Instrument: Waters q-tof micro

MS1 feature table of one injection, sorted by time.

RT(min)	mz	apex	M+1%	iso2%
4.97	818.603	7.1e3	57	-
4.97	714.545	3.0e3	-	-
4.97	782.503	2.9e3	-	-
4.97	803.571	1.9e3	-	-
4.98	728.559	4.4e3	35	30
4.98	710.591	2.6e3	49	-
4.98	816.628	1.5e3	-	-
4.98	802.583	6.5e3	43	-
4.98	606.554	2.9e3	-	-
4.98	313.273	2.5e3	-	-
4.98	657.582	5.7e3	55	-
4.98	658.539	5.0e3	-	-
4.98	684.556	4.4e3	57	17
4.98	816.569	3.3e3	-	-
4.98	658.574	3.2e3	-	-
4.98	788.528	3.0e3	-	-
4.98	728.604	2.8e3	-	-
4.98	934.654	1.4e3	-	-
4.99	809.586	5.8e3	-	-
4.99	785.621	2.4e3	-	-
4.99	844.628	2.1e3	-	-
4.99	839.552	1.5e3	-	-
4.99	846.637	2.9e3	67	60
4.99	757.618	2.2e3	-	-
4.99	917.609	2.1e3	68	-
4.99	763.526	1.6e3	-	-
4.99	665.456	1.6e3	-	-
4.99	783.507	1.6e3	-	-
5.00	635.539	3.6e3	58	-
5.00	757.631	2.4e3	-	-
5.00	339.290	1.9e3	-	-
5.00	782.493	1.8e3	-	-
5.00	784.619	5.1e3	-	-
5.00	392.291	2.8e3	19	-
5.00	508.279	1.6e3	-	-
5.00	764.552	4.4e3	53	-
5.00	537.535	4.0e3	35	-
5.00	858.598	3.5e3	-	-
5.00	789.539	1.7e3	-	-
5.00	815.555	1.6e3	-	-
